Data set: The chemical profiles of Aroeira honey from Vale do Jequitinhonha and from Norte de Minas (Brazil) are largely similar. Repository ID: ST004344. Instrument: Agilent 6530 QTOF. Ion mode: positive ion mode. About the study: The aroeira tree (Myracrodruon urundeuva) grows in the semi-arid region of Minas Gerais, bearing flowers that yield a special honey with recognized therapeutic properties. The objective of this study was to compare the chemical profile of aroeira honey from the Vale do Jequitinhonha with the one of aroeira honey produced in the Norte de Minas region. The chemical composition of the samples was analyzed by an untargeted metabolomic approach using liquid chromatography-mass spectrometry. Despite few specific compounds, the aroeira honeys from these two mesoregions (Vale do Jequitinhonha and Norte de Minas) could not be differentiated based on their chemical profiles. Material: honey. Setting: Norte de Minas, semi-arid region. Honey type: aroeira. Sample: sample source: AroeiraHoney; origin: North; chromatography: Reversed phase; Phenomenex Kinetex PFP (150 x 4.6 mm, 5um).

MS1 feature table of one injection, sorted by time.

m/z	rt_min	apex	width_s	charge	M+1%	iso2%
365.107	4.60	1.3e3	7	-	-	-
126.968	4.60	1.3e3	30	-	-	-
316.996	4.60	1.0e3	19	-	-	-
117.935	4.60	1.0e3	8	-	-	-
102.944	4.62	1.1e3	3	-	-	-
441.802	4.62	1.3e3	16	-	-	-
134.942	4.64	1.2e3	19	-	-	-
113.059	4.64	9.9e2	7	-	-	-
104.107	4.66	1.0e3	3	-	-	-
137.063	4.67	2.2e3	8	-	-	-
186.968	4.67	1.0e3	3	-	-	-
250.087	4.67	1.0e3	9	-	-	-
114.947	4.69	1.6e3	3	-	-	-
258.131	4.70	1.3e3	6	-	-	-
298.127	4.70	1.2e3	7	-	-	-
346.139	4.70	9.7e2	4	-	-	-
179.070	4.72	1.0e3	17	-	-	-
234.148	4.72	9.9e2	13	-	-	-
137.061	4.73	1.4e3	3	-	-	-
419.317	4.73	1.1e3	8	-	-	-
133.928	4.75	2.3e3	21	-	-	-
120.908	4.75	1.0e3	3	-	-	-
232.131	4.76	1.6e3	7	-	-	-
148.076	4.77	9.8e2	5	-	-	-
280.118	4.78	2.6e3	20	-	-	-
244.944	4.78	1.6e3	5	-	-	-
144.102	4.78	1.3e3	15	-	-	-
230.140	4.78	2.9e3	43	-	-	-
122.097	4.79	2.5e3	6	-	-	-
109.944	4.79	1.8e3	4	-	-	-
125.928	4.79	1.5e3	5	-	-	-
236.148	4.79	1.2e3	11	-	-	-
232.133	4.80	2.6e3	56	-	-	-
248.150	4.80	1.7e3	31	-	-	-
303.147	4.80	9.8e2	8	-	-	-
198.930	4.80	9.7e2	7	-	-	-
121.029	4.81	2.4e3	9	-	-	-
297.239	4.81	2.2e3	8	-	-	-
315.158	4.81	2.0e3	4	-	-	-
140.955	4.82	1.4e3	5	-	-	-
216.122	4.82	1.2e3	11	-	-	-
122.948	4.82	1.0e3	3	-	-	-
276.190	4.83	2.0e3	5	-	-	-
282.135	4.83	1.6e3	11	-	-	-
325.270	4.83	1.0e3	12	-	-	-
255.269	4.84	1.2e3	11	-	-	-
114.950	4.84	1.1e3	18	-	-	-
273.183	4.84	1.0e3	5	-	-	-
237.087	4.85	3.8e3	8	-	-	-
328.129	4.87	2.2e3	24	-	-	-
128.050	4.87	1.6e3	7	-	-	-
148.041	4.88	1.5e3	6	-	-	-
278.149	4.89	1.2e3	8	-	-	-
219.077	4.89	1.3e3	3	-	-	-
339.126	4.90	1.7e3	19	-	-	-
346.140	4.90	1.2e3	20	-	-	-
308.113	4.91	3.7e3	22	-	-	-
141.958	4.91	1.5e3	10	-	-	-
110.070	4.92	1.7e3	11	-	-	-
298.129	4.93	1.4e3	19	-	-	-
194.080	4.93	1.0e3	7	-	-	-
140.986	4.94	1.2e3	14	-	-	-
309.121	4.94	1.0e3	20	-	-	-
366.115	4.94	3.0e3	20	-	-	-
414.272	4.94	1.5e3	6	-	-	-
132.102	4.95	2.6e3	10	-	-	-
282.134	4.96	1.7e3	23	-	-	-
140.957	4.96	1.6e3	50	-	-	-
311.114	4.97	1.3e3	6	-	-	-
103.055	4.98	2.5e3	8	-	-	-
365.106	4.98	2.4e3	14	-	-	-
300.144	4.98	1.6e3	17	-	-	-
110.068	4.98	1.0e3	3	-	-	-
204.060	4.99	1.7e3	6	-	-	-
134.893	4.99	1.7e3	6	-	-	-
329.084	4.99	3.9e3	9	1	21	-
220.029	4.99	2.1e3	9	-	-	-
109.064	4.99	2.1e3	12	-	-	-
226.046	4.99	1.7e3	9	-	-	-
137.061	5.00	4.5e3	9	-	-	-
118.065	5.00	3.3e3	6	-	-	-
401.102	5.00	1.1e3	4	-	-	-
107.049	5.01	3.5e3	8	-	-	-
295.159	5.01	1.9e3	28	-	-	-
144.103	5.01	1.6e3	15	-	-	-
276.191	5.01	1.3e3	5	-	-	-
250.165	5.02	1.3e3	3	-	-	-
109.066	5.03	3.3e3	8	-	-	-
104.009	5.04	1.3e3	3	-	-	-
122.096	5.05	4.3e3	3	-	-	-
122.965	5.05	2.1e3	4	-	-	-
109.944	5.05	1.9e3	3	-	-	-
125.927	5.05	1.1e3	3	-	-	-
122.024	5.05	2.1e3	6	-	-	-
107.067	5.05	1.5e3	4	-	-	-
105.036	5.05	1.1e3	3	-	-	-
121.029	5.06	2.9e3	9	-	-	-
315.157	5.06	1.9e3	9	-	-	-
329.172	5.06	1.7e3	15	-	-	-
219.047	5.06	1.2e3	4	-	-	-
245.079	5.06	1.2e3	4	-	-	-
279.159	5.07	1.7e3	29	-	-	-
232.154	5.08	3.1e3	5	-	-	-
273.185	5.08	1.2e3	11	-	-	-
170.996	5.09	1.9e3	5	-	-	-
316.137	5.09	1.3e3	33	-	-	-
943.988	5.09	1.1e3	8	-	-	-
255.269	5.09	1.1e3	6	-	-	-
126.947	5.10	1.1e3	4	-	-	-
135.080	5.10	1.0e3	5	-	-	-
151.029	5.11	1.0e3	7	-	-	-
129.101	5.11	1.0e3	4	-	-	-
250.166	5.12	1.4e3	10	-	-	-
143.034	5.13	2.1e3	20	-	-	-
152.982	5.13	1.5e3	74	-	-	-
111.044	5.14	1.4e3	32	-	-	-
316.994	5.14	1.1e3	24	-	-	-
298.127	5.15	9.9e2	7	-	-	-
232.134	5.16	2.7e3	12	-	-	-
275.110	5.16	1.6e3	8	-	-	-
166.960	5.16	1.4e3	16	-	-	-
161.061	5.16	2.2e3	24	-	-	-
152.903	5.16	1.7e3	27	-	-	-
258.134	5.17	3.1e3	38	-	-	-
134.942	5.17	1.1e3	22	-	-	-
234.149	5.17	1.0e3	11	-	-	-
114.950	5.17	9.7e2	5	-	-	-
110.070	5.18	1.7e3	26	-	-	-
193.932	5.18	1.1e3	7	-	-	-
265.021	5.19	1.2e3	5	-	-	-
132.104	5.19	1.0e3	7	-	-	-
129.055	5.20	1.3e3	5	-	-	-
158.995	5.20	1.1e3	7	-	-	-
365.111	5.20	1.0e3	6	-	-	-
179.070	5.20	9.8e2	13	-	-	-
122.965	5.21	1.9e3	3	-	-	-
297.240	5.21	1.9e3	9	-	-	-
109.945	5.21	1.2e3	2	-	-	-
125.927	5.21	1.1e3	4	-	-	-
216.124	5.21	1.1e3	12	-	-	-
419.317	5.21	1.1e3	18	-	-	-
353.304	5.22	1.4e3	20	-	-	-
189.065	5.22	9.7e2	5	-	-	-
241.944	5.23	2.2e3	128	-	-	-
113.062	5.23	9.7e2	5	-	-	-
392.288	5.24	1.2e3	17	-	-	-
506.187	5.25	3.0e3	12	1	29	-
112.956	5.25	1.9e3	12	-	-	-
141.003	5.26	1.6e3	12	-	-	-
132.045	5.27	1.7e3	7	-	-	-
123.044	5.27	1.1e3	4	-	-	-
265.024	5.28	1.9e3	31	-	-	-
296.112	5.28	1.8e3	7	-	-	-
259.084	5.28	9.9e2	9	-	-	-
125.024	5.29	1.3e3	19	-	-	-
216.978	5.29	1.3e3	5	-	-	-
150.091	5.29	1.0e3	10	-	-	-
422.325	5.29	1.0e3	11	-	-	-
122.969	5.30	1.1e3	6	-	-	-
203.082	5.31	1.9e3	7	-	-	-
158.061	5.32	1.6e3	6	-	-	-
175.086	5.32	2.0e3	5	-	-	-
130.065	5.32	1.9e3	6	-	-	-
527.183	5.32	9.6e2	4	-	-	-
158.059	5.33	1.4e3	7	-	-	-
116.931	5.34	1.6e3	20	-	-	-
121.030	5.36	2.6e3	9	-	-	-
167.034	5.36	1.7e3	24	-	-	-
127.074	5.36	1.1e3	22	-	-	-
122.097	5.37	2.2e3	6	-	-	-
109.943	5.37	1.5e3	5	-	-	-
158.153	5.37	1.3e3	6	-	-	-
124.039	5.37	1.2e3	4	-	-	-
128.951	5.37	3.6e3	153	-	-	-
216.124	5.37	1.1e3	6	-	-	-
251.171	5.37	1.1e3	3	-	-	-
107.071	5.37	1.0e3	6	-	-	-
149.061	5.38	1.8e3	5	-	-	-
315.158	5.38	1.7e3	10	-	-	-
129.103	5.38	1.1e3	8	-	-	-
104.009	5.38	1.1e3	3	-	-	-
313.178	5.38	1.1e3	5	-	-	-
414.271	5.39	1.6e3	25	-	-	-
126.968	5.41	1.1e3	14	-	-	-
178.098	5.41	1.1e3	8	-	-	-
252.124	5.42	1.3e3	7	-	-	-
128.050	5.43	1.8e3	6	-	-	-
456.207	5.43	1.6e3	22	-	-	-
118.064	5.43	1.2e3	5	-	-	-
234.151	5.43	1.1e3	7	-	-	-
179.071	5.43	1.1e3	10	-	-	-
259.071	5.43	1.1e3	6	-	-	-
237.087	5.44	4.2e3	7	1	12	-
182.996	5.44	2.3e3	5	-	-	-
265.023	5.45	1.6e3	25	-	-	-
145.049	5.45	1.3e3	5	-	-	-
118.067	5.45	1.1e3	5	-	-	-
478.389	5.46	2.2e3	5	-	-	-
365.107	5.46	1.4e3	20	-	-	-
136.990	5.46	1.1e3	6	-	-	-
